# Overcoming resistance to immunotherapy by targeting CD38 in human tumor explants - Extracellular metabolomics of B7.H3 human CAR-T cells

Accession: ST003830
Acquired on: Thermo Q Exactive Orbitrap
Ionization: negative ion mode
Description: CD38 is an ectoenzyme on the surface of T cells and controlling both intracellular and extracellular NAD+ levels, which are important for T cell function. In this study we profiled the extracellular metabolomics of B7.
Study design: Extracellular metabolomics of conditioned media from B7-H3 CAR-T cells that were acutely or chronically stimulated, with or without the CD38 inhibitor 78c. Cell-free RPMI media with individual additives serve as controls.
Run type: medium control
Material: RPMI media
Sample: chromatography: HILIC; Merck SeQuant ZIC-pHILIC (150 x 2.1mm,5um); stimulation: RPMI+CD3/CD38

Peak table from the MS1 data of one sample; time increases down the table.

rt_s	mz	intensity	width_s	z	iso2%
637	230.967	4.3e5	5	-	-
637	397.042	4.2e5	21	-	-
637	376.020	2.3e5	5	-	-
637	243.007	2.3e5	8	-	-
637	246.027	2.3e5	7	-	-
639	379.032	1.1e6	12	-	-
639	423.022	9.2e5	6	-	-
639	330.952	6.2e5	7	-	-
639	310.978	5.1e5	6	-	-
639	408.955	4.8e5	7	-	-
639	456.952	4.6e5	6	-	-
639	242.030	4.5e5	13	-	-
639	374.959	4.4e5	12	-	-
639	366.973	4.4e5	5	-	-
639	434.970	3.8e5	6	-	-
639	248.978	3.3e5	5	-	-
640	304.991	6.3e5	12	-	-
640	136.949	4.9e5	30	-	-
640	265.056	4.6e5	12	-	-
640	251.040	2.7e5	28	-	-
641	394.959	2.5e6	6	-	-
641	296.982	2.2e6	20	-	-
641	96.965	1.4e6	9	-	-
641	245.971	8.5e5	9	-	-
641	312.977	6.3e5	6	-	-
641	393.962	5.6e5	6	-	-
642	245.006	9.2e5	9	-	-
642	295.985	6.9e5	9	-	-
642	410.918	4.6e5	10	-	-
642	307.078	3.3e5	12	-	-
642	154.998	2.8e5	25	-	-
642	201.936	2.7e5	7	-	-
643	488.876	2.4e6	10	-	-
643	194.936	1.9e6	6	-	-
643	194.953	1.9e6	9	-	-
643	176.942	1.6e6	10	-	-
643	652.756	8.4e5	12	-	-
643	96.995	6.9e5	12	-	-
643	534.803	6.0e5	22	-	-
643	96.943	5.8e5	12	-	-
643	96.980	5.6e5	9	-	-
643	80.964	3.7e5	25	-	-
643	176.997	3.2e5	7	-	-
643	495.866	3.1e5	15	-	-
643	194.872	2.9e5	12	-	-
643	386.973	2.8e5	9	-	-
644	610.801	2.5e6	16	-	-
644	586.853	1.6e6	9	-	-
644	140.976	1.0e6	14	-	-
644	110.024	7.7e5	54	-	-
644	175.946	6.8e5	16	-	-
644	782.810	5.5e5	9	-	-
644	608.835	5.0e5	13	-	-
644	538.818	5.0e5	14	-	-
644	436.827	4.6e5	19	-	-
644	296.894	3.7e5	12	-	-
644	156.936	3.6e5	10	-	-
644	274.140	3.3e5	13	-	-
644	122.966	3.2e5	14	-	-
644	312.093	3.2e5	8	-	-
644	806.756	3.1e5	9	-	-
645	198.917	1.8e6	17	-	-
645	132.946	1.8e6	10	-	-
645	316.868	1.5e6	9	-	-
645	412.869	1.3e6	12	1	-
645	394.846	1.2e6	9	-	-
645	510.860	1.2e6	14	-	-
645	496.862	9.6e5	16	-	-
645	474.812	9.5e5	8	-	-
645	397.889	8.4e5	14	-	-
645	684.833	7.8e5	8	-	-
645	134.943	7.1e5	12	-	-
645	88.988	7.0e5	10	-	-
645	618.786	6.8e5	9	-	-
645	300.908	6.5e5	8	-	-
645	732.723	6.4e5	10	-	-
645	554.779	5.8e5	8	-	-
645	458.852	5.0e5	20	-	-
645	371.025	4.7e5	15	-	-
645	296.869	4.3e5	10	-	-
645	256.910	4.1e5	10	-	-
645	308.057	4.0e5	10	-	-
645	172.025	3.9e5	12	-	-
645	238.899	3.6e5	9	-	-
645	356.861	2.9e5	21	-	-
645	139.980	2.6e5	13	-	-
647	330.879	7.7e5	10	-	-
647	255.912	7.5e5	9	-	-
647	428.856	7.3e5	13	-	-
647	202.932	6.5e5	12	-	-
647	360.875	6.3e5	10	-	-
647	232.902	6.0e5	16	-	-
647	237.902	3.7e5	8	-	-
647	280.909	3.6e5	14	-	-
647	432.856	3.4e5	12	-	-
647	80.965	3.0e5	272	-	-
647	518.818	2.5e5	6	-	-
647	337.088	2.3e5	19	-	-
647	438.852	2.3e5	7	-	-
648	314.880	1.6e6	10	-	-
648	103.003	9.7e5	16	-	-
648	276.885	4.5e5	7	-	-
648	298.857	3.6e5	8	-	-
648	96.978	3.6e5	13	-	-
648	572.789	2.9e5	7	-	-
648	176.950	2.8e5	9	-	-
648	259.022	2.8e5	12	-	-
648	358.887	2.4e5	16	-	-
648	220.942	2.3e5	12	-	-
649	175.024	8.0e5	15	-	-
649	234.913	6.6e5	27	-	-
649	136.962	4.4e5	27	-	-
649	216.915	4.1e5	16	-	-
649	236.041	4.0e5	15	-	-
649	314.892	3.9e5	13	-	-
649	200.943	3.8e5	29	-	-
649	256.917	2.7e5	9	-	-
650	118.951	7.9e5	25	-	-
650	127.003	7.4e5	40	-	-
650	252.924	6.4e5	29	-	-
650	333.059	4.0e5	9	-	-
650	716.764	2.3e5	8	-	-
651	135.945	4.0e5	15	-	-
651	142.014	4.0e5	13	-	-
651	181.071	3.1e5	14	-	-
651	205.035	2.5e5	16	-	-
651	630.819	2.4e5	15	-	-
651	206.030	2.4e5	13	-	-
652	376.020	2.1e6	9	-	-
652	130.087	1.9e6	55	-	-
652	274.980	1.0e6	14	-	-
652	179.064	6.3e5	6	-	-
652	215.032	6.1e5	14	-	-
652	491.047	3.1e5	5	-	-
652	230.991	2.4e5	10	-	-
654	363.001	2.5e6	9	1	-
654	333.026	2.5e6	8	1	-
654	349.021	2.0e6	8	1	-
654	275.021	1.4e6	6	-	-
654	318.014	9.6e5	7	-	-
654	135.045	7.4e5	46	-	-
654	238.976	7.1e5	8	-	-
654	314.992	6.3e5	23	-	-
654	221.060	6.0e5	10	-	-
654	332.030	5.5e5	9	-	-
654	350.041	5.2e5	7	-	-
654	305.032	4.7e5	9	-	-
654	348.025	4.6e5	8	-	-
654	189.004	4.0e5	9	-	-
654	321.026	3.3e5	25	-	-
654	434.864	2.9e5	24	-	-
654	274.025	2.7e5	5	-	-
654	103.999	2.6e5	28	-	-
654	107.023	2.5e5	16	-	-
655	351.037	2.2e6	7	1	-
655	394.031	1.3e6	9	-	-
655	427.053	9.3e5	10	1	-
655	299.014	8.7e5	10	-	-
655	141.019	8.3e5	22	-	-
655	281.970	8.3e5	9	-	-
655	441.068	8.1e5	12	1	-
655	312.977	7.7e5	9	-	-
655	362.005	6.9e5	9	-	-
655	380.943	5.2e5	10	-	-
655	365.016	5.0e5	9	-	-
655	205.052	4.7e5	13	-	-
655	187.024	3.9e5	12	-	-
655	632.782	3.1e5	19	-	-
655	133.009	2.9e5	7	-	-
655	509.058	2.8e5	7	-	-
655	396.903	2.7e5	10	-	-
655	378.886	2.7e5	22	-	-
655	247.026	2.5e5	5	-	-
655	428.028	2.5e5	7	-	-
655	284.022	2.4e5	12	-	-
656	279.071	1.6e6	14	1	-
656	429.024	1.1e6	9	1	-
656	200.986	9.8e5	12	-	-
656	321.063	7.6e5	8	-	-
656	323.061	7.0e5	17	-	-
656	285.018	6.9e5	14	-	-
656	273.072	4.7e5	10	-	-
656	410.953	4.4e5	9	-	-
656	532.841	3.5e5	15	-	-
656	381.048	3.4e5	28	-	-
656	511.110	3.3e5	13	-	-
656	261.061	3.1e5	15	-	-
656	426.057	2.6e5	10	-	-
657	364.056	1.8e6	8	-	-
657	106.022	8.6e5	16	-	-
657	159.029	6.6e5	22	-	-
657	193.035	5.6e5	25	-	-
657	283.029	3.9e5	12	-	-
657	201.038	3.8e5	10	-	-
657	293.068	3.7e5	7	-	-
657	369.031	3.7e5	14	-	-
657	259.045	3.3e5	12	-	-
657	243.062	2.8e5	10	-	-
658	379.068	1.3e6	8	-	-
658	140.983	1.3e6	10	-	-
658	170.993	9.0e5	12	-	-
658	397.079	9.0e5	10	-	-
658	345.057	6.4e5	10	-	-
658	302.051	6.1e5	37	-	-
658	196.894	5.9e5	9	-	-
658	230.996	3.9e5	8	-	-
658	378.072	3.5e5	8	-	-
658	293.051	3.4e5	14	-	-
658	170.997	3.0e5	15	-	-
658	229.035	2.9e5	17	-	-
658	298.926	2.6e5	10	-	-
658	177.040	2.5e5	16	-	-
659	261.007	2.1e6	9	1	-
659	469.203	7.6e5	14	1	-
659	142.998	7.2e5	12	-	-
659	316.937	5.5e5	10	-	-
659	461.057	5.4e5	13	1	-
659	330.952	4.7e5	10	-	-
659	360.944	4.1e5	9	-	-
659	124.988	3.0e5	12	-	-
659	407.083	2.7e5	16	-	-
659	374.959	2.3e5	6	-	-
661	629.089	1.2e6	12	1	-
661	257.030	5.2e5	14	-	-
661	394.067	3.7e5	13	-	-
661	749.050	3.4e5	9	-	-
661	727.066	3.1e5	9	-	-
661	351.073	2.7e5	10	-	-
661	243.014	2.6e5	16	-	-
661	284.040	2.5e5	10	-	-
661	263.040	2.5e5	14	-	-
661	366.974	2.3e5	9	-	-
662	531.110	2.1e6	13	1	-
662	185.009	9.0e5	12	-	-
662	553.092	4.1e5	12	-	-
662	305.062	3.7e5	10	-	-
662	367.068	3.3e5	10	-	-
662	307.030	3.1e5	15	-	-
662	213.040	2.7e5	10	-	-
663	395.063	1.6e6	13	1	-
663	245.030	1.1e6	12	1	-
663	319.030	1.1e6	9	1	-
663	651.071	4.3e5	10	-	-
663	201.004	4.1e5	16	-	-
663	380.063	3.9e5	13	-	-
663	467.084	2.8e5	9	-	-
663	186.004	2.6e5	8	-	-
663	431.046	2.6e5	12	-	-
663	261.024	2.4e5	19	-	-
664	146.993	7.8e5	8	-	-
664	149.009	7.7e5	9	-	-
664	267.107	7.5e5	12	-	-
664	247.045	5.9e5	8	-	-
664	353.053	3.6e5	8	-	-
664	249.061	3.5e5	8	-	-
664	371.134	3.5e5	15	-	-
664	867.278	3.0e5	7	-	-
664	171.029	2.3e5	16	-	-
664	361.153	2.3e5	9	-	-
664	294.993	2.2e5	12	-	-
665	131.082	2.5e6	9	1	-
665	477.068	2.0e6	10	1	-
665	217.035	1.0e6	10	-	-
665	671.322	7.5e5	8	1	-
665	455.115	7.3e5	12	-	-
665	476.072	5.0e5	10	-	-
665	769.301	3.7e5	8	-	-
665	287.135	2.8e5	12	-	-
665	275.135	2.8e5	12	-	-
665	311.061	2.6e5	10	-	-
665	156.077	2.5e5	16	-	-
665	451.053	2.4e5	20	-	-
666	406.031	1.4e6	16	-	-
666	424.040	8.8e5	7	-	-
666	215.114	2.8e5	14	-	-
666	317.146	2.3e5	12	-	-
667	392.015	1.7e6	16	-	-
667	328.937	1.1e6	22	-	-
667	439.130	5.1e5	12	-	-
667	468.067	2.5e5	15	-	-
669	78.959	2.6e6	12	-	-
669	641.157	8.7e5	10	-	-
669	96.977	5.9e5	25	-	-
669	565.161	2.9e5	12	-	-
670	346.947	7.7e5	25	-	-
670	123.902	2.7e5	58	-	-
670	87.045	2.4e5	32	-	-
671	543.178	1.9e6	9	1	-
671	469.063	1.1e6	16	1	-
671	217.119	5.4e5	13	-	-
671	380.035	3.9e5	18	-	-
671	163.113	3.7e5	380	-	-
671	405.127	2.7e5	12	-	-
671	89.006	2.3e5	7	-	-
672	228.996	1.5e6	23	-	-
672	378.036	8.7e5	16	-	-
672	142.051	5.9e5	74	-	-
672	306.051	5.2e5	15	-	-
672	663.138	3.9e5	10	-	-
672	140.035	2.5e5	45	-	-
672	773.184	2.5e5	8	-	-
672	228.983	2.4e5	20	-	-
672	642.160	2.2e5	7	-	-
673	307.047	1.6e6	14	1	-
673	294.082	2.8e5	16	-	-
674	423.052	1.7e6	12	-	-
674	135.035	1.6e6	20	-	-
674	437.018	1.5e6	12	1	-
674	279.052	1.4e6	14	1	-
674	456.992	1.4e6	13	1	-
674	326.973	1.1e6	16	-	-
674	88.988	9.9e5	18	-	-
674	145.098	8.7e5	15	-	-
674	105.757	4.5e5	13	-	-
674	134.988	4.1e5	10	-	-
674	135.073	2.9e5	15	-	-
674	422.790	2.3e5	8	-	-
676	135.034	1.5e6	15	-	-
676	157.011	1.0e6	21	-	-
676	350.041	7.7e5	17	-	-
676	219.175	5.6e5	496	-	-
676	459.000	4.7e5	14	-	-
676	422.055	4.0e5	10	-	-
676	152.986	3.6e5	12	-	-
676	217.976	3.5e5	14	-	-
676	238.007	3.3e5	29	-	-
677	338.072	1.8e6	15	1	-
677	117.019	1.1e6	33	-	-
677	161.026	3.4e5	20	-	-
677	278.056	3.2e5	13	-	-
677	554.080	3.0e5	13	-	-
677	143.107	2.9e5	34	-	-
677	134.987	2.5e5	15	-	-
677	423.253	2.4e5	13	-	-
678	135.025	1.1e6	6	-	-
678	392.027	8.0e5	8	-	-
678	390.954	7.1e5	23	-	-
678	176.020	4.5e5	12	-	-
679	135.025	1.3e6	22	-	-
679	201.135	5.8e5	15	-	-
679	231.109	5.6e5	13	-	-
679	183.029	2.7e5	29	-	-
680	425.037	1.3e6	9	-	-
680	309.991	5.5e5	25	-	-
680	321.046	4.9e5	12	-	-
680	220.976	4.3e5	13	-	-
680	313.019	4.1e5	13	-	-
680	197.009	2.3e5	17	-	-
681	178.050	1.8e6	13	-	-
681	273.024	6.8e5	28	-	-
681	348.955	3.6e5	30	-	-
681	221.030	3.2e5	28	-	-
681	136.040	2.9e5	46	-	-
681	397.079	2.7e5	21	-	-
682	310.988	2.2e6	25	-	-
682	239.003	1.2e6	34	-	-
682	580.258	6.0e5	76	-	-
682	346.041	3.4e5	13	-	-
684	129.019	2.3e6	9	-	-
684	380.063	6.7e5	15	1	-
684	255.014	3.5e5	14	-	-
684	387.969	3.5e5	17	-	-
684	242.961	2.6e5	43	-	-
685	363.037	6.7e5	17	1	-
685	333.057	2.8e5	13	-	-
685	379.067	2.6e5	19	-	-
685	415.049	2.3e5	9	-	-
686	388.965	1.4e6	20	1	-
686	247.045	3.8e5	10	-	-
686	267.035	3.1e5	13	-	-
686	466.942	2.9e5	20	-	-
686	249.061	2.6e5	16	-	-
687	293.051	6.0e5	23	-	-
688	425.080	6.5e5	12	1	-
688	179.019	3.2e5	14	-	-
688	327.032	2.7e5	14	-	-
689	201.051	4.4e5	12	-	-
689	432.091	3.4e5	10	-	-
691	316.980	3.7e5	27	-	-
692	341.072	6.5e5	13	1	-
692	523.074	6.5e5	16	1	-
692	275.088	5.3e5	11	-	-
693	275.040	8.2e5	19	1	-
693	379.050	3.3e5	13	-	-
694	334.046	1.9e6	14	-	-
694	454.088	1.7e6	12	-	-
694	368.059	1.6e6	12	1	8
694	204.999	5.2e5	18	-	-
695	559.059	4.8e5	11	1	-
695	289.067	2.4e5	12	-	-
695	558.062	2.3e5	11	-	-
695	282.993	2.2e5	18	-	-
696	245.030	1.7e6	12	1	-
696	365.081	1.3e6	12	1	-
696	257.030	8.4e5	12	1	-
696	335.006	6.9e5	9	-	-
696	185.045	2.6e5	14	-	-
696	206.030	2.4e5	13	-	-
698	258.920	3.8e5	41	-	-
699	178.982	1.1e6	9	-	-
